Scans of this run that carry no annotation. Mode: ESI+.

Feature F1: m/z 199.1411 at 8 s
mz	199.1382	181.0179	180.9716	158.0071	157.9695	157.0910	139.9964	138.9624	116.9437	98.9722	97.9895	54.9866
Abundance	48	4	12	66	33	10	22	5	6	100	8	6

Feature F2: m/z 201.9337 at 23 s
mz	201.9336	185.1163	160.0989	142.9897	136.9407	102.0875	100.0746	93.0708	60.0793
Abundance	100	2	1	2	2	1	1	1	1

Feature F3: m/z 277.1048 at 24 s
mz	277.1039	136.9403	112.8956
Abundance	100	3	43

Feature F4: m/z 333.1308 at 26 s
mz	333.1318	234.9166	136.9393
Abundance	42	65	100

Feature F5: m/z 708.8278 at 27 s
mz	708.8315	648.8370	610.9955	610.9025	610.8497	528.8414	512.8737	431.0189	430.8657	425.1335	415.0397	414.8987	332.8930	316.9200	235.0583	234.9180	218.9417	136.9390
Abundance	100	14	10	8	99	15	85	7	6	8	7	39	59	51	6	44	13	18

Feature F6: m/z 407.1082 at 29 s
mz	407.1077	390.1912	325.1631	325.0949	324.9555	309.1453	309.1150	309.0775	308.8517	270.1395	234.9216	210.8732	176.8740	166.9484	136.9385	114.8925	112.8944	105.0703
Abundance	100	24	5	9	6	10	9	4	39	4	3	11	3	4	11	3	22	3

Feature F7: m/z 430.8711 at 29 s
mz	414.1869	413.1905	371.0956	332.8940	331.0760	329.1646	328.1525	251.1043	251.0439	234.9181	136.9399	104.1051
Abundance	10	6	9	100	5	4	4	5	5	93	61	4

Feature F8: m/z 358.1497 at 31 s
mz	358.1497	343.1951	342.2001	342.1881	341.2734	341.0927	323.2531	323.1855	305.2533	305.2073	276.1123	260.1439	257.1679	256.9679	229.0374	137.0931	88.1132
Abundance	100	2	4	4	3	38	5	3	3	4	2	2	4	10	3	2	2

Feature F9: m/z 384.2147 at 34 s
mz	384.2156	367.3487	367.2673	349.2648	302.1477	203.1793	176.8815	88.1171	59.0624
Abundance	100	1	5	1	3	1	2	1	22

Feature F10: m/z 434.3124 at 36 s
mz	434.3125	417.2180	376.2580	283.1461	282.1450	136.0836	135.0794	121.0922	120.0886	119.0847	59.0627
Abundance	100	18	3	1	1	1	2	1	3	5	16

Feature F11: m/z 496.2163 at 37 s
mz	496.2173	414.2152	398.2425
Abundance	11	100	10

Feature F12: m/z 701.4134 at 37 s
mz	701.4124	376.2598	326.1627
Abundance	84	100	10

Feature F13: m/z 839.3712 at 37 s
mz	464.3669	463.3635	453.1665	425.1356
Abundance	22	19	100	29

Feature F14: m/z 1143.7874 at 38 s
mz	1143.7926	768.5367	751.5110	393.2860	376.2591
Abundance	36	100	26	77	42

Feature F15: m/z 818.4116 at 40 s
mz	818.4088	432.2373	415.2128	404.2075	387.1797	281.1350	119.0845
Abundance	42	62	100	13	26	4	10

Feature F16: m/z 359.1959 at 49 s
mz	359.1973	342.2783	342.2374	342.1027	341.2893	341.2070	341.1814	326.1779	311.1545	302.2799	301.1455	286.2484	281.2537	257.1481	246.2243	201.0851	197.0931	59.0636
Abundance	100	11	14	52	13	48	10	9	6	10	15	12	5	10	10	6	10	11

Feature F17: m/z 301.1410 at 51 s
mz	301.1404	276.2014	275.1980	264.2337	263.7327	262.1833	261.1822	259.1670	240.2323	236.1693	235.1651	210.1529	209.1489	180.9779	141.1464	140.1423	59.0697	58.0671
Abundance	100	2	2	6	1	1	2	1	3	3	6	2	6	1	6	16	3	20

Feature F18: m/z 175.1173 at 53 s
mz	175.1193	158.0943	157.1058	130.0971	116.0712	112.0901	70.0663	60.0581
Abundance	100	10	2	9	14	2	44	7

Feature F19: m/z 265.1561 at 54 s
mz	265.1597	248.2307	248.1673	247.2276	247.2010	223.9734	219.1853	209.1351	205.0889	205.0788	204.9373	177.0889	164.0368	149.0621	149.0242	121.0306	107.0592	107.0439
Abundance	100	6	10	8	10	9	13	13	9	11	9	5	5	21	91	17	5	4

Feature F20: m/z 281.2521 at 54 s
mz	239.1489	207.0921	206.0884	151.0276	150.0261	149.0225	121.0275
Abundance	4	18	7	100	82	61	5

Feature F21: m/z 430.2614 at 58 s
mz	430.2572	413.3096	413.2729	413.2310	413.1806	384.3433	372.3292	333.2965	313.1394	269.2728	115.0746	88.1131
Abundance	100	6	9	26	3	8	8	5	10	2	12	53

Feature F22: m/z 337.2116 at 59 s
mz	337.2137	319.2238	279.0972	277.1962	59.0624
Abundance	100	3	6	3	79

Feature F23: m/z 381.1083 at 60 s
mz	381.1115	363.3262	363.2920	339.9716	321.1480	321.1254	313.1936	299.1591	280.1515	260.9507	259.1163	251.0387	239.1374	224.1437	172.9399	103.1302	102.1290	88.1111
Abundance	100	2	4	2	3	1	1	2	3	3	1	2	3	1	1	4	7	1

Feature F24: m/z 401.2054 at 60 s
mz	401.2102	384.2599	384.1872	383.3115	383.2203	366.2640	345.1414	341.0952	319.1167	240.1345	239.1305	219.0810	175.1195	161.0945	89.1175	88.1124	59.0635
Abundance	100	1	3	6	1	4	1	12	10	2	2	4	2	1	6	29	32

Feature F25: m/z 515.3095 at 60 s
mz	515.3083	498.3982	497.3431	453.1649	274.2771	230.2440	129.1002	124.0798	86.0712	59.0617
Abundance	100	6	2	18	3	6	3	2	3	11

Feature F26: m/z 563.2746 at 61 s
mz	563.2790	528.8879	285.1685	59.0642
Abundance	100	2	1	11

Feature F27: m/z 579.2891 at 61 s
mz	301.1417
Abundance	100

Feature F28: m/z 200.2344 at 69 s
mz	200.2373	159.0318	158.9957	140.0013	98.9757	54.9875
Abundance	87	14	12	19	100	6

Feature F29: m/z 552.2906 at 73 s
mz	552.2909	535.3061	535.2711	494.3328	476.2280	367.2824	363.2914	274.2738
Abundance	79	4	10	6	4	100	10	50

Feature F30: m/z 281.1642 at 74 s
mz	281.1629	207.0921	206.0888	151.0278	150.0249	149.0240
Abundance	32	18	10	100	94	53

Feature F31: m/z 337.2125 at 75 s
mz	337.2124	296.2366	279.0988	266.1843	59.0630
Abundance	75	13	5	4	100

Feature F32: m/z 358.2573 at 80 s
mz	358.2599	341.2965	341.2682	341.0923	323.2893	313.1451	309.2420	309.2059	285.2384	281.2105	277.1823	256.9631	253.1439	249.1765	221.1169	193.1213	165.0548	115.0411
Abundance	37	7	6	100	14	6	13	83	26	32	6	38	23	7	18	10	10	6

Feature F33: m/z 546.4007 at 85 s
mz	546.3942	529.3723	403.2327	335.2581	291.2330	247.2040	209.1191	184.0723	177.1102	165.0916	133.0844	89.0613
Abundance	100	27	5	1	5	2	1	14	2	1	2	1

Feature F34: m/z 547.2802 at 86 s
mz	547.2792	530.3774	529.3828	529.3609	442.2276	404.2292	403.2263	292.2372	291.2244	185.0746	184.0720	177.1047	134.0894	133.0874	89.0592	59.0626
Abundance	100	32	2	3	1	4	2	4	2	3	11	1	2	3	1	8

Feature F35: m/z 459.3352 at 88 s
mz	442.3674	442.3248	441.3074	399.1936	399.1696	321.2259	316.1800	315.1793	301.1414	292.2375	209.1190	166.0924	165.0951	133.0865	122.0693	121.0680	59.0617
Abundance	7	100	7	17	5	11	36	21	54	9	5	6	5	11	5	6	10

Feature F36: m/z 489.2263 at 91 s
mz	489.2333	409.3808	409.3550	392.3480	392.3233	369.1898	369.1681	357.2916	301.1522	271.0812	249.1146	229.0769	211.0837	177.1292	119.0487	105.0691	79.0506	59.0695
Abundance	100	5	4	9	2	1	6	8	2	3	4	2	2	2	6	15	3	1

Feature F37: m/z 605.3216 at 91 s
mz	605.3218	588.4140	547.3523	545.3184	545.2285	327.2491	327.2287	133.0909	59.0643
Abundance	100	3	3	8	6	3	3	1	4

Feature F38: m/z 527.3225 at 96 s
mz	527.3226	510.4159	510.3114	510.2953	483.2190	483.2048	483.1709	454.2283	398.1890	398.1642	386.2667	385.2782	367.1913	342.3174	191.1400	149.0918	135.0796
Abundance	100	9	4	3	2	2	16	3	2	4	2	2	2	2	41	2	6

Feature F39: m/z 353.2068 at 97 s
mz	338.2690	335.2100	293.1788	255.1355	241.1660	209.1604	203.1461	189.1268	175.1120	161.0995	149.0933	149.0586	147.0832	135.0823	133.0649	121.0288	107.0491	74.0978
Abundance	17	21	100	17	12	13	23	27	25	33	13	81	20	22	11	26	18	12

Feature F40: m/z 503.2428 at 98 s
mz	503.2457	486.3469	460.2504	444.2762	443.2682	406.3510	400.2441	362.2841	360.2085	340.2981	340.2912	249.1169	175.0319	164.0066	119.0849	105.0701	104.1097	59.0652
Abundance	100	22	19	34	8	12	4	3	18	3	10	4	3	13	19	13	4	6

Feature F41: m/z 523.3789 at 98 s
mz	505.3538	185.0753	184.0730
Abundance	11	29	100

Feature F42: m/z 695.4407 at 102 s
mz	635.2336	635.1212	580.5378	531.2988	498.2771	367.1949	184.0719
Abundance	6	4	21	4	6	100	6

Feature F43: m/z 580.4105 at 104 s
mz	580.4042	522.3545	302.1433	301.1420	184.0722
Abundance	24	100	12	14	15

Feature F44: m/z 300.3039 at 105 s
mz	282.2794	264.2675	252.2678
Abundance	100	9	12

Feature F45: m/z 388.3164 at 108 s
mz	388.3187	371.3219	371.2825	371.2235	353.2858	347.1786	339.2530	329.1928	328.2040	328.0772	307.2331	259.1916	159.1148	147.0648	129.0529	89.0623	88.1099	59.0623
Abundance	100	85	29	83	20	22	24	33	38	13	21	30	13	12	29	12	12	53

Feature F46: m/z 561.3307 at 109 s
mz	502.2412	501.2375	501.1840	459.1754	420.3383	420.3088	283.3226	104.1056	59.0639
Abundance	100	15	65	6	4	5	7	18	8

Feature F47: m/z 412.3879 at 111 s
mz	412.3897	395.4090	395.3831	395.3430	395.2701	377.2989	354.3370	352.3419	335.2951	321.2652	301.1479	176.1087	102.1277	100.1085	88.1147	59.0633
Abundance	100	7	4	8	4	2	2	2	4	3	2	3	4	2	3	36

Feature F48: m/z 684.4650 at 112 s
mz	684.4661	510.3558	492.3489	184.0730
Abundance	87	100	4	17

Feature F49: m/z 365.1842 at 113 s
mz	347.3079	324.1911	320.2953	320.2793	307.2598	305.2659	305.2440	279.1509	264.1339	253.0493	201.1245	163.1062	149.0978	149.0582	149.0194	135.0839	131.0844	88.1122
Abundance	65	21	90	28	20	41	100	26	25	25	33	35	21	43	72	29	31	33

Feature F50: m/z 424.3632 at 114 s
mz	424.3586	407.3678	407.3336	407.2589	383.2099	323.1984	304.2179	239.1517	155.0069	133.0809	85.1039
Abundance	100	3	74	46	5	4	10	16	17	3	3

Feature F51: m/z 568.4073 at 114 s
mz	568.4081	510.3555	492.3446	184.0726
Abundance	14	100	6	13

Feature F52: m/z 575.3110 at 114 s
mz	575.3163	517.3717	297.2611	297.2347	280.1641	279.1586	206.0940	206.0827	205.0873	150.0255	149.0220	59.0743	59.0627
Abundance	100	2	2	7	32	36	5	2	12	4	17	2	7

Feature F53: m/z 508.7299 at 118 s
mz	368.2848	367.2841
Abundance	11	100

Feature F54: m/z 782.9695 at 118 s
mz	782.9672	532.3169	529.3260	510.3574	492.3464	433.1864	184.0671	104.1051
Abundance	19	13	42	100	22	9	5	11

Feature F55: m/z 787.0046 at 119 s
mz	787.0128	533.3420	532.3353	473.2610
Abundance	29	5	100	24

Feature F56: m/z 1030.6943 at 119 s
mz	1030.6875	1027.3792	1020.7308	1019.7883	1019.7043	1019.6672	938.5828	613.4474	534.3396	533.3445	532.3398	524.3619	511.3571	510.3811	510.3528	492.3441	104.1062
Abundance	100	2	2	1	10	2	1	1	1	1	3	1	1	1	4	2	1

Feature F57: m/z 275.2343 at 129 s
mz	275.2375	256.9654	219.1761	205.1574	201.1264	191.1406	191.1060	177.1249	163.1111	149.0954	149.0581	135.0801	121.0658	121.0269	107.0495
Abundance	82	7	6	17	4	5	9	4	74	9	13	100	4	8	49

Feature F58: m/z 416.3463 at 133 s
mz	416.3513	399.3291	399.2585	399.2425	367.3271	356.2453	356.2173	353.3227	339.2947	339.2317	334.2800	314.2096	297.2805	297.2416	296.1959	295.1952	211.1617	59.0621
Abundance	97	15	12	6	5	14	39	6	5	6	6	10	16	4	100	37	7	26

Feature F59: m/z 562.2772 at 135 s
mz	562.2811	503.2510	502.2600	501.1739	459.2256	441.2085
Abundance	35	14	100	5	5	91

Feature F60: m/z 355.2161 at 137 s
mz	355.2155	295.1943
Abundance	15	100

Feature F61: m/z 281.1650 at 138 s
mz	281.1659	207.0901	206.0881	205.0860	151.0270	150.0251	149.0228	121.0286
Abundance	24	19	8	5	100	90	56	4

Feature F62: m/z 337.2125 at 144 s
mz	337.2174	59.0626
Abundance	97	100

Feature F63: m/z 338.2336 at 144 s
mz	321.2701	279.1589	60.0835	60.0653	59.0631
Abundance	4	15	18	16	100

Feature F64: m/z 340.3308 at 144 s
mz	340.3288	323.2969	323.2464	322.2980	322.2781	322.2106	298.3108	282.2782	247.1520	219.0681	171.0767	123.1187	102.1280	59.0619
Abundance	98	21	5	5	12	8	6	100	6	5	5	5	8	36

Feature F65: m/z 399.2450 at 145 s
mz	399.2483	382.3538	382.3000	354.3304	338.9637	337.3165	322.3246	317.1140	304.8934	299.1714	299.1600	279.2039	271.2369	256.9619	255.1912	199.0686	88.1151	59.0620
Abundance	100	12	8	11	14	17	7	23	5	5	15	5	7	8	6	8	11	10

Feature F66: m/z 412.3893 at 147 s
mz	412.3895	395.3497	395.3154	395.2786	394.3730	394.3553	376.9244	376.3181	371.2302	371.2197	371.1660	363.2925	353.2409	327.2343	217.1555	163.1163	88.1094	59.0617
Abundance	100	5	3	2	2	2	2	36	2	1	1	1	2	2	2	2	2	23

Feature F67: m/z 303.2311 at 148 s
mz	303.2344	285.2290	285.1849	268.2721	268.2052	262.2707	247.1633	245.1939	205.1172	183.0272	173.1024	149.0609	145.0713	135.0860	121.0289	107.0512	88.1101	83.0873
Abundance	100	5	4	10	4	24	3	6	3	2	2	38	3	2	14	2	3	3

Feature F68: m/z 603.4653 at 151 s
mz	603.4650	542.2228	321.2100
Abundance	88	4	100

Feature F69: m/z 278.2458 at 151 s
mz	278.2452	261.2378	243.1286	237.0743	218.0382	205.0848	195.0772	158.0114	149.0231	115.0844	98.9744
Abundance	100	9	11	3	3	18	4	21	57	4	10

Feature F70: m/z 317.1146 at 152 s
mz	317.1156	300.2663	300.1372	299.2287	282.2416	276.2931	268.2444	257.9688	257.2643	256.9791	256.9631	256.2676	240.2392	196.9173	149.0618	121.0601	89.0807
Abundance	100	3	2	3	2	2	2	1	20	4	4	9	1	1	4	1	1

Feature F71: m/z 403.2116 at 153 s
mz	403.2159	386.3345	385.2838	343.2063	336.2987	321.2106	129.0187	88.1175	59.0631
Abundance	100	2	2	8	3	24	2	1	5

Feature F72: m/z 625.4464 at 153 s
mz	625.4397	608.3963	589.5517	562.2112	437.3176	383.3317	347.3002	347.2866	343.1981	301.1627	300.3292	219.1769	59.0619
Abundance	100	2	7	2	6	4	4	1	3	2	4	4	1

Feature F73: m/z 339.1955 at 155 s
mz	339.1982	321.2092	279.1640	256.9633	219.0193	217.1211	189.1274	189.0965	161.0934	159.0003	158.9902	149.0943	127.0836	121.0652	109.1004	60.0847	60.0637	59.0642
Abundance	100	8	3	18	2	5	3	2	6	6	2	3	3	6	3	3	7	8

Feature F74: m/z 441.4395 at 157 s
mz	441.4350	383.3054	381.2346	321.2117	88.1122	59.0634
Abundance	28	42	28	100	14	11

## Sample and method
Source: Mus musculus
Treatment: high-fat diet
Time: 24 weeks of age
Material: dorsal root ganglia
Strain: C57BL/6
Study: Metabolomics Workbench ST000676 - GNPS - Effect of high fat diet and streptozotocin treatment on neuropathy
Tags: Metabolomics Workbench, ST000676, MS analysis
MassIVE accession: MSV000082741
